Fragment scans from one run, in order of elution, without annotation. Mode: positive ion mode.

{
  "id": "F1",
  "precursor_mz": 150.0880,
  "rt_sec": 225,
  "mass_to_charge": [63.040,70.057,91.053,105.057,106.068,107.072,117.060],
  "int": [46,22,38,43,100,69,30]
}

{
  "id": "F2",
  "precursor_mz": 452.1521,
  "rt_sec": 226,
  "mass_to_charge": [98.082,99.084,100.074,113.109,143.117,144.117,145.130,192.945,202.107,203.106,208.089,212.018,228.128,284.190,296.144,303.086,339.295,355.037,356.032,373.069,416.103,417.802],
  "int": [22,12,16,11,100,14,15,10,13,11,10,12,11,14,13,11,11,11,13,10,11,11]
}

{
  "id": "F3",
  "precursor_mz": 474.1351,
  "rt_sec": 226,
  "mass_to_charge": [164.982,166.080,166.884,186.087,199.050,200.851,202.109,255.089,255.115,278.000,294.950,295.069,296.145,332.961,333.946,389.789,396.883,407.050],
  "int": [28,29,27,24,24,13,36,26,24,37,30,9,100,30,29,23,43,8]
}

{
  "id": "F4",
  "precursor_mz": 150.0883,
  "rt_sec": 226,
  "mass_to_charge": [66.885,103.011,103.049,104.974,106.063,107.069,108.078,117.059,123.081,132.081],
  "int": [6,29,25,32,100,33,22,25,24,34]
}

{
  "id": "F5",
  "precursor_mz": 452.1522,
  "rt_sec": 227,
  "mass_to_charge": [98.081,99.093,100.076,103.918,114.111,125.087,128.095,138.046,143.060,143.117,144.119,150.993,221.112,253.905,292.075,322.058,323.219,372.883,373.133,394.847,413.290,450.224],
  "int": [14,9,24,10,9,11,10,9,9,100,14,9,10,10,9,11,10,10,13,9,10,26]
}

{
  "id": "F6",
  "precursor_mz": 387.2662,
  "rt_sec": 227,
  "mass_to_charge": [98.099,135.041,160.107,170.028,178.120,179.132,201.911,202.111,205.129,206.127,207.142,223.058,228.128,231.090,245.932,255.089,276.048,292.906,321.958,323.220,372.126,381.931],
  "int": [14,13,14,10,26,13,11,10,100,12,11,14,22,16,11,16,14,18,13,10,12,11]
}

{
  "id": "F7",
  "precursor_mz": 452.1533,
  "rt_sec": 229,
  "mass_to_charge": [61.030,82.022,83.027,96.081,98.083,100.078,100.128,102.094,112.099,113.101,119.066,132.113,133.085,143.117,144.120,245.146,269.112,300.134,309.219,345.173,416.156,452.157],
  "int": [11,9,12,9,18,32,10,10,10,8,9,8,10,100,9,9,8,8,9,8,9,14]
}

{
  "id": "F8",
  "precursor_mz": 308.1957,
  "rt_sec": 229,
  "mass_to_charge": [115.091,116.107,123.116,143.096,195.108,203.018,203.095,203.898,210.122,210.880,211.132,211.786,222.906,238.164],
  "int": [45,43,55,57,27,13,51,35,100,9,48,8,48,55]
}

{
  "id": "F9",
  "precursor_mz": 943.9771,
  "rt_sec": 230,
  "mass_to_charge": [154.095,200.144,282.247,312.965,337.067,338.867,358.082,409.959,410.939,442.473,470.338,480.445,565.780,590.720,647.510,664.147,669.080,686.673,688.714,723.824,788.615,860.655],
  "int": [65,55,77,65,50,65,69,52,56,50,56,68,65,50,63,65,63,66,100,60,74,50]
}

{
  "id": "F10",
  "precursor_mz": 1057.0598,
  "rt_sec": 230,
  "mass_to_charge": [136.074,141.039,151.000,293.172,369.107,399.114,422.146,572.718,649.730,701.682,731.598,749.374,788.642,797.667,815.507,874.737,943.470,943.987,944.085,945.018,945.990,1039.911],
  "int": [45,42,34,41,38,47,23,54,28,41,27,41,29,36,29,29,48,100,23,27,24,28]
}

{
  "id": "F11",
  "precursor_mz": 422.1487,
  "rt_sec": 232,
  "mass_to_charge": [127.031,187.052,188.102,192.084,203.117,207.085,220.926,223.096,229.911,231.146,235.089,239.067,239.917,252.028,261.043,295.199,296.260,302.082,314.841,322.183,325.195,356.006],
  "int": [49,41,26,29,51,26,32,100,34,31,34,27,30,25,26,30,32,37,25,21,46,27]
}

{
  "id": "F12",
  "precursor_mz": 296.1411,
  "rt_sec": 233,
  "mass_to_charge": [91.056,94.063,96.082,129.068,137.044,141.070,143.082,153.070,155.086,165.070,166.081,178.077,179.083,191.087,192.092,197.044,199.055,202.075,205.098,220.121,225.073,296.144],
  "int": [14,15,100,14,18,19,21,17,28,47,19,33,25,21,21,21,29,14,15,17,23,72]
}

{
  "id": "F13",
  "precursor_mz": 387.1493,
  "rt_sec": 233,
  "mass_to_charge": [66.028,98.098,126.130,127.132,142.015,157.037,167.054,188.064,194.117,198.085,227.029,227.056,259.014,273.850,274.025,282.920,297.207,324.158,327.215,335.924,357.107,387.151],
  "int": [67,52,96,48,57,52,47,53,100,47,54,56,80,53,50,47,49,52,58,49,61,47]
}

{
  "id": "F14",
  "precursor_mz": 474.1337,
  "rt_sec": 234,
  "mass_to_charge": [121.088,143.115,144.120,169.017,183.107,227.104,260.056,283.117,285.049,286.890,286.948,296.154,303.117,318.961,345.035,349.025,364.893,371.861,377.242,432.204,456.895,474.140],
  "int": [36,88,28,27,29,23,34,27,23,38,21,34,30,20,29,21,25,32,21,34,23,100]
}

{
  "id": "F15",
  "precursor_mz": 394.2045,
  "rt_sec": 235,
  "mass_to_charge": [48.951,101.857,120.043,124.028,130.028,133.032,135.037,150.090,152.105,156.969,159.959,160.037,172.989,202.090,208.120,228.122,231.120,245.127,296.137,298.949,346.223,394.210],
  "int": [20,21,32,20,28,21,21,66,24,21,23,100,21,24,24,21,19,48,21,23,26,69]
}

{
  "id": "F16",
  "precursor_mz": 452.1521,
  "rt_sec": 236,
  "mass_to_charge": [48.923,61.932,76.095,79.953,97.077,98.084,100.075,112.079,113.104,127.092,131.065,138.079,141.102,143.118,144.119,166.157,222.948,285.184,300.917,339.223,340.393,344.171],
  "int": [5,5,6,4,9,10,21,5,9,5,5,6,10,100,12,5,6,5,5,4,5,5]
}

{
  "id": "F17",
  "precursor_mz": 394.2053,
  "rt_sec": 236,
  "mass_to_charge": [55.992,63.046,66.921,118.072,120.048,123.026,123.119,135.046,136.077,148.079,150.026,160.038,161.033,165.070,166.065,172.111,199.034,233.155,250.085,291.145,366.233,367.259],
  "int": [52,51,58,59,49,84,54,55,51,54,53,52,52,100,50,56,45,47,48,50,52,48]
}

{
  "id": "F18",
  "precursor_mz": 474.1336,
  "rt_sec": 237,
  "mass_to_charge": [100.075,101.101,101.953,112.125,143.112,149.018,165.059,166.096,198.035,240.019,242.058,255.131,266.149,273.992,282.118,296.146,298.155,309.923,312.141,313.359,407.292,474.140],
  "int": [20,13,13,19,21,17,17,17,19,14,18,14,16,13,14,15,14,13,14,19,12,100]
}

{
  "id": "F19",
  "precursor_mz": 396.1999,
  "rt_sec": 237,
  "mass_to_charge": [95.035,98.060,102.096,109.111,123.026,130.012,147.001,149.026,159.091,160.039,163.035,165.072,193.945,195.075,202.095,222.123,230.120,230.993,237.077,295.213,309.181,392.214],
  "int": [45,39,34,26,100,26,31,27,34,32,36,80,37,28,28,33,31,26,42,29,31,28]
}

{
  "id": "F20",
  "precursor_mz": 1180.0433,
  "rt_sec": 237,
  "mass_to_charge": [133.996,222.063,258.122,259.055,260.060,353.944,475.121,478.964,622.469,639.941,668.721,695.312,706.679,731.766,799.192,818.609,894.672,918.119,930.166,943.978,959.150,963.612],
  "int": [26,23,19,100,20,19,21,18,21,23,20,18,19,20,27,19,20,16,26,70,20,17]
}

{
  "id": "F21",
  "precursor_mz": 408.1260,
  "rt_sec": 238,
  "mass_to_charge": [78.977,96.083,99.092,100.095,136.082,191.805,197.143,197.176,202.106,208.221,213.947,217.091,226.112,247.896,296.147,297.149,297.231,302.868,311.182,323.228,359.252,367.911],
  "int": [11,11,100,11,11,13,9,11,10,12,12,11,10,11,24,9,10,10,11,9,13,10]
}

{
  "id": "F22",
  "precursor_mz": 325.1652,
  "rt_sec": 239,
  "mass_to_charge": [89.896,109.046,110.048,140.046,150.099,154.172,156.076,165.071,209.118,215.079,215.899,218.060,219.042,221.065,228.083,228.793,234.071,237.923,244.063,247.073,250.113,262.101],
  "int": [29,100,29,30,27,32,53,26,26,27,28,26,26,26,28,27,99,41,42,26,27,58]
}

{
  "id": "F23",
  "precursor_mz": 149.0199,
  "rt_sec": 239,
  "mass_to_charge": [89.928,95.996,106.068,107.906,120.076,121.029],
  "int": [35,51,100,43,31,40]
}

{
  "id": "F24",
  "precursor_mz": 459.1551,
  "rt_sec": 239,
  "mass_to_charge": [165.207,167.080,180.991,202.001,202.899,211.060,216.965,222.149,223.094,224.887,239.094,259.049,259.139,261.065,285.985,296.148,300.862,319.876,348.286,367.808,399.079,456.176],
  "int": [26,42,41,37,16,43,29,47,100,38,29,31,30,32,26,29,35,22,42,32,40,31]
}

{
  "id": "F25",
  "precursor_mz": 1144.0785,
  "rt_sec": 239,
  "mass_to_charge": [123.935,132.977,171.834,223.095,224.095,224.125,225.117,296.150,333.139,474.123,536.859,593.205,672.787,704.743,739.778,758.715,761.036,780.092,808.758,873.620,938.135,943.985],
  "int": [32,23,28,100,44,24,25,27,23,27,19,25,21,33,18,23,23,20,27,18,26,44]
}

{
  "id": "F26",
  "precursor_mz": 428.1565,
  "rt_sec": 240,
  "mass_to_charge": [67.936,98.052,100.017,100.075,101.079,145.043,159.011,162.098,171.060,191.095,202.993,206.891,221.951,230.857,240.880,253.030,268.919,307.953,320.873,351.152,352.163,369.826],
  "int": [18,12,13,100,18,15,16,14,15,15,17,16,22,18,15,14,15,17,13,15,13,16]
}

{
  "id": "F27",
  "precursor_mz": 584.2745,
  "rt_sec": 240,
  "mass_to_charge": [49.898,115.042,118.147,168.082,210.094,216.124,222.108,254.127,255.159,270.156,273.857,289.906,296.166,318.187,323.153,363.974,400.245,431.150,450.159,451.499,476.149,539.269],
  "int": [26,23,29,24,100,24,24,23,28,99,22,26,24,23,27,32,22,30,25,31,23,36]
}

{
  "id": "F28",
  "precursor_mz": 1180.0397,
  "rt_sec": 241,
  "mass_to_charge": [155.145,155.976,186.044,192.158,222.143,250.923,258.838,259.058,259.135,260.057,264.913,474.135,527.072,572.252,609.865,784.144,825.931,845.789,942.792,943.991,1084.907,1115.214],
  "int": [22,18,28,20,16,21,15,100,24,16,24,20,25,24,16,22,18,21,22,63,18,16]
}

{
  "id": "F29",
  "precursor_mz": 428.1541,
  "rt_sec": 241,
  "mass_to_charge": [69.935,100.073,100.111,105.049,144.081,148.060,153.977,158.938,164.995,190.095,192.084,220.881,232.001,234.881,345.220,347.057,351.167,388.863,409.939],
  "int": [22,100,18,15,40,27,16,20,25,32,25,29,16,23,25,27,26,16,11]
}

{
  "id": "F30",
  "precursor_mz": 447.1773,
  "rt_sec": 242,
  "mass_to_charge": [98.097,100.079,113.106,137.026,141.139,212.043,212.079,238.071,241.974,249.129,268.110,271.068,285.187,288.143,296.146,313.024,319.079,320.049,321.051,323.220,343.211,359.280],
  "int": [26,32,100,31,81,31,32,25,25,28,28,25,28,24,32,30,25,36,24,31,24,35]
}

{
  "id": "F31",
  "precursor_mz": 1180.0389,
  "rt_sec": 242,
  "mass_to_charge": [75.010,156.133,165.064,196.210,217.149,259.059,259.114,260.060,261.088,261.146,263.111,294.738,299.927,315.201,474.146,612.995,745.810,791.468,923.536,943.979,944.996,1094.789],
  "int": [9,9,11,15,14,100,12,26,18,12,9,10,9,10,12,10,10,10,9,21,10,12]
}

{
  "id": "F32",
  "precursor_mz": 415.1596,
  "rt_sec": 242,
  "mass_to_charge": [117.072,123.118,130.083,137.084,149.025,150.036,160.112,178.033,179.029,190.020,194.908,212.984,218.109,234.147,258.729,297.224,310.087,311.087,313.208,326.100,328.108,343.201],
  "int": [20,28,19,21,18,63,18,100,18,22,19,17,26,16,19,19,16,18,18,21,17,19]
}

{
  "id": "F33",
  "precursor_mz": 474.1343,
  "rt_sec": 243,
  "mass_to_charge": [98.081,100.077,143.115,145.015,149.025,151.022,153.096,190.960,208.934,209.233,224.094,256.184,265.166,275.959,296.141,297.159,299.986,364.875,364.909,376.833,404.189,474.139],
  "int": [20,12,28,11,28,16,13,12,13,16,15,18,12,15,17,13,13,14,13,12,12,100]
}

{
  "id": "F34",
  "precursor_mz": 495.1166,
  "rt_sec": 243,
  "mass_to_charge": [123.112,171.117,192.108,217.229,226.792,237.193,248.012,256.870,258.301,259.058,259.149,260.062,260.121,270.901,277.055,291.069,307.182,325.934,339.167,354.063,436.236,478.206],
  "int": [11,9,10,10,8,11,8,9,12,100,9,26,8,10,10,9,12,7,7,8,8,9]
}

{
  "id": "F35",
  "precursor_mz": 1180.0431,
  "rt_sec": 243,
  "mass_to_charge": [115.038,133.987,156.862,202.814,210.202,240.914,253.103,259.055,260.057,474.142,502.788,590.517,821.977,828.576,832.660,840.587,842.239,933.264,943.987,945.002,949.760,997.862],
  "int": [17,20,11,14,12,12,12,100,26,22,10,16,10,20,10,13,11,13,24,14,11,12]
}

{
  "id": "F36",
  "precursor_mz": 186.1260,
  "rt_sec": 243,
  "mass_to_charge": [67.905,87.890,98.929,101.951,102.995,111.999,120.017,120.959,120.999,136.977,139.019],
  "int": [52,32,41,37,100,65,48,49,55,41,72]
}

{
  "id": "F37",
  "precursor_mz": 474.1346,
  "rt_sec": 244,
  "mass_to_charge": [98.080,143.118,146.052,211.146,239.082,241.167,260.998,266.152,285.016,293.029,296.144,312.884,317.931,333.928,335.020,341.930,344.042,345.036,404.269,421.991,472.564,474.141],
  "int": [7,29,9,7,7,10,6,10,8,6,10,9,7,6,7,6,10,7,8,8,7,100]
}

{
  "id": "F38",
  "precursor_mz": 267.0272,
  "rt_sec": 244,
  "mass_to_charge": [93.986,114.950,115.049,118.882,134.970,157.104,163.024,163.045,164.022,165.065,166.079,171.031,181.099,199.022,202.103,203.112,230.023,235.060,237.077,247.026,248.046,252.730],
  "int": [54,35,38,54,54,48,35,35,35,44,52,38,63,48,44,36,34,100,62,92,34,44]
}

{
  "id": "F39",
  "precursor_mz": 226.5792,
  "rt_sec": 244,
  "mass_to_charge": [99.090,100.095,102.095,111.095,131.128,149.950,154.065,155.068,166.062,166.955,167.071,168.844,171.029,197.030,197.777,198.040,199.041,203.052,214.044,215.047,216.066,223.056],
  "int": [100,25,21,25,23,25,42,29,33,21,21,26,31,28,21,28,97,77,23,26,21,43]
}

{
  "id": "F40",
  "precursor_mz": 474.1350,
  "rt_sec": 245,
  "mass_to_charge": [84.114,98.084,100.074,112.098,135.030,143.117,144.125,163.859,171.060,177.794,182.935,291.100,305.106,311.849,328.711,341.400,345.024,368.942,383.009,386.292,469.756,474.142],
  "int": [7,10,6,6,5,20,7,7,5,6,5,7,4,5,8,6,11,6,6,5,5,100]
}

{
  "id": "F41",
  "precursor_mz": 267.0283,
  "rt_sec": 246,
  "mass_to_charge": [83.917,96.046,128.052,153.054,159.051,165.067,166.076,171.023,181.102,183.104,185.059,199.045,201.046,202.041,213.039,228.026,234.051,235.009,235.059,244.025,247.022,249.019],
  "int": [25,23,18,19,16,52,100,16,35,16,18,50,16,17,18,24,41,18,77,18,80,23]
}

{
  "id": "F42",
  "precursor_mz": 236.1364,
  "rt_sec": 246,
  "mass_to_charge": [60.962,71.047,85.877,107.097,120.944,121.090,124.110,136.052,136.914,138.046,142.122,143.120,149.016,152.059,153.069,159.064,167.922,179.071,192.083,201.131,209.928,218.954],
  "int": [22,22,22,25,23,23,25,100,24,37,75,19,25,33,25,26,21,25,29,27,20,28]
}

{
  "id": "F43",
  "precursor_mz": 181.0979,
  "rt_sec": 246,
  "mass_to_charge": [58.077,115.055,135.980,147.978,156.965,160.158,163.047,165.069,165.087,166.077,177.065,178.065,179.079,181.101],
  "int": [30,87,36,35,31,26,31,28,100,57,40,32,18,42]
}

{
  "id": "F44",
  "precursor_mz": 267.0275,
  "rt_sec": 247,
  "mass_to_charge": [72.947,100.971,118.015,127.013,129.043,138.967,154.068,159.008,166.085,170.044,181.101,185.051,196.101,198.211,222.048,228.023,232.068,234.056,235.061,247.027,248.037,267.025],
  "int": [29,29,32,35,29,35,42,29,38,34,46,32,29,27,32,36,27,40,67,100,26,26]
}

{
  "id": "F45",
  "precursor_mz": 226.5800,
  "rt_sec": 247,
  "mass_to_charge": [63.086,72.916,88.064,94.063,99.092,102.093,107.049,127.125,139.136,157.811,164.062,166.066,185.060,188.236,196.021,198.031,199.042,202.045,203.052,204.053,214.066,222.052],
  "int": [18,20,17,17,100,17,73,31,16,18,18,23,29,19,26,32,24,22,36,19,17,29]
}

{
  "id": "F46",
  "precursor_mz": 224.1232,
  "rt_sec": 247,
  "mass_to_charge": [86.943,99.090,107.049,107.072,120.871,127.119,130.949,132.054,137.929,142.863,148.945,163.113,166.974,167.071,172.220,178.788,183.067,196.980,202.042,203.053,216.062,222.046],
  "int": [13,64,100,10,9,10,11,9,9,10,9,10,9,18,11,10,9,9,15,40,17,13]
}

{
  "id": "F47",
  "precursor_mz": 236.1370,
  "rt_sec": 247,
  "mass_to_charge": [100.933,104.957,107.050,122.966,125.868,136.054,142.117,142.875,152.956,153.062,165.069,166.073,166.923,178.060,191.039,191.076,192.078,194.094,197.092,198.932,218.186],
  "int": [32,31,52,28,14,66,35,15,28,40,27,41,28,37,12,39,100,54,35,35,36]
}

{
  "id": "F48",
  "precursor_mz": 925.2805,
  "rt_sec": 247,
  "mass_to_charge": [243.947,321.932,341.928,409.927,433.931,451.957,474.146,475.127,545.971,565.962,575.016,598.734,657.971,662.890,675.974,677.973,712.077,789.984,790.992,857.784,922.012,923.009],
  "int": [6,6,6,6,7,6,14,10,8,8,6,7,7,6,8,20,6,18,6,6,100,63]
}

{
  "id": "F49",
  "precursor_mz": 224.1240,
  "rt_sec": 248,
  "mass_to_charge": [63.930,68.082,78.908,90.901,99.092,104.052,107.050,107.083,108.053,122.057,135.113,138.037,143.990,145.994,153.057,182.039,183.010,184.973,185.062,198.038,203.057,222.054],
  "int": [8,5,7,6,6,5,100,6,6,8,8,5,7,5,5,6,5,6,6,6,6,6]
}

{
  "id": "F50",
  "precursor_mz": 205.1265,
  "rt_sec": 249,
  "mass_to_charge": [45.012,105.003,106.061,106.908,120.081,129.955,149.127,154.058,161.144,163.082,165.056,167.067,189.003,198.035,199.039],
  "int": [40,44,49,50,31,13,36,29,32,40,49,44,38,100,39]
}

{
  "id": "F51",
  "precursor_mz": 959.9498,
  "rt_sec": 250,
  "mass_to_charge": [167.914,230.851,247.091,268.086,296.145,297.150,331.115,382.016,489.096,504.123,526.199,526.930,527.172,530.179,574.883,585.781,704.964,712.058,830.065,841.787,873.478,948.980],
  "int": [49,62,46,81,100,57,51,38,52,53,45,44,59,54,41,37,45,54,37,43,51,37]
}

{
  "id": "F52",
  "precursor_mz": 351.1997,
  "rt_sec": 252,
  "mass_to_charge": [107.049,155.120,205.089,206.105,220.105,236.142,237.083,251.097,252.102,254.116,262.118,266.113,267.130,280.133,280.171,282.159,294.145,302.200,310.178,312.894,322.171,334.179],
  "int": [52,23,24,33,35,27,25,29,21,38,25,57,43,100,23,48,40,22,25,21,21,24]
}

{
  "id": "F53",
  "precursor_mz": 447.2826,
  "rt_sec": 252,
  "mass_to_charge": [100.995,107.050,110.059,120.981,133.085,137.047,150.062,163.047,163.111,179.033,205.074,215.118,223.174,224.136,225.141,239.094,296.106,297.145,299.131,364.840,396.062,418.844],
  "int": [48,90,47,64,56,49,53,51,100,46,48,52,53,62,52,48,47,53,52,53,49,51]
}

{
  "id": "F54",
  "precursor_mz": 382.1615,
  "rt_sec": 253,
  "mass_to_charge": [112.112,125.015,145.051,159.059,181.176,197.050,197.123,219.069,237.070,243.848,249.151,253.103,266.045,271.075,273.055,309.082,319.897,331.213,334.397,351.106,373.264,382.164],
  "int": [51,49,50,46,43,43,64,45,44,63,66,50,43,58,100,48,65,44,44,66,59,97]
}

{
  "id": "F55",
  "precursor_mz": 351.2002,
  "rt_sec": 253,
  "mass_to_charge": [102.094,133.846,137.965,145.058,182.050,193.090,202.109,208.116,234.119,236.158,260.143,262.077,266.121,267.116,280.084,281.151,294.144,296.158,308.161,309.163,322.178,338.230],
  "int": [51,66,38,53,43,75,40,37,38,46,46,47,84,48,38,58,43,40,75,47,100,38]
}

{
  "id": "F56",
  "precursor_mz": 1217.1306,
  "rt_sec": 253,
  "mass_to_charge": [80.039,96.079,137.988,173.052,226.966,233.076,253.097,280.954,295.152,296.145,296.213,297.148,298.150,298.344,300.169,646.073,646.310,724.740,756.759,854.791,1104.479,1157.496],
  "int": [7,14,6,6,7,7,8,7,6,100,9,41,18,6,7,6,6,6,6,8,7,8]
}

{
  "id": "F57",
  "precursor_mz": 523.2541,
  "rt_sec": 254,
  "mass_to_charge": [91.057,188.812,219.086,221.102,233.105,245.097,246.103,259.120,273.098,286.139,287.136,288.144,289.148,330.117,331.121,332.134,333.136,379.191,389.479,422.170,450.186,451.175],
  "int": [18,22,16,34,29,29,16,17,16,23,25,94,36,23,48,100,18,19,16,41,20,18]
}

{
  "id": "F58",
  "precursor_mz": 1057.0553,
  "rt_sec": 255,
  "mass_to_charge": [136.076,137.077,316.018,388.172,408.095,438.187,478.758,506.853,576.917,654.289,670.723,699.679,702.235,727.029,765.913,806.336,843.619,895.730,906.802,915.514,943.971,944.025],
  "int": [100,46,45,38,34,41,31,33,34,51,37,54,32,38,37,51,34,32,39,31,93,59]
}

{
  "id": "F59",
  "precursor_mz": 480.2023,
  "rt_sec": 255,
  "mass_to_charge": [148.108,154.122,163.113,165.158,166.117,168.084,183.099,197.047,208.072,231.047,239.100,254.087,267.075,269.101,281.091,283.069,285.809,288.917,301.100,315.095,345.128,359.125],
  "int": [21,24,33,21,34,21,23,32,24,23,26,23,22,53,24,25,25,27,36,100,25,73]
}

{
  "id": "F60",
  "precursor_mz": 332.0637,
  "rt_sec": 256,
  "mass_to_charge": [95.059,102.088,102.934,109.094,121.040,145.048,151.987,152.108,157.929,163.111,164.017,164.083,165.069,168.989,183.854,185.054,186.924,256.181,276.915,282.960,312.085,313.200],
  "int": [100,27,35,25,37,32,28,28,36,28,30,29,25,30,25,30,36,26,27,35,25,25]
}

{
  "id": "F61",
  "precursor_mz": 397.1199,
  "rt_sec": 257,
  "mass_to_charge": [143.094,162.073,185.061,213.045,218.083,262.095,274.074,275.076,282.091,283.056,283.092,290.095,297.076,298.088,306.048,306.067,306.102,313.098,321.065,334.088,336.081,364.107],
  "int": [31,31,56,32,37,31,31,31,100,68,31,46,31,37,31,32,43,47,35,31,31,31]
}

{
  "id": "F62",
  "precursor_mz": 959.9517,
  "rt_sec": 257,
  "mass_to_charge": [134.970,203.907,313.091,323.971,329.888,392.975,404.877,414.149,437.120,438.135,468.980,473.807,524.999,560.024,601.059,706.900,710.902,741.348,777.747,904.934,914.346,956.488],
  "int": [50,39,45,32,36,42,34,43,100,59,38,38,43,43,35,34,39,45,45,50,40,37]
}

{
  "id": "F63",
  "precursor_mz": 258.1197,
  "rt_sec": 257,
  "mass_to_charge": [115.052,128.061,129.068,131.004,152.059,154.081,155.097,163.050,165.069,167.816,170.010,180.015,181.066,183.076,185.116,211.076,212.075,220.816,221.105,241.155,246.107,249.050],
  "int": [11,12,11,14,18,11,13,13,21,15,15,16,19,13,13,100,15,11,14,14,12,11]
}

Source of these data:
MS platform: maXis
Extract: methanol
Run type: standard
Dose: 10 µM
Title: NIH Pharmacologically Active Library
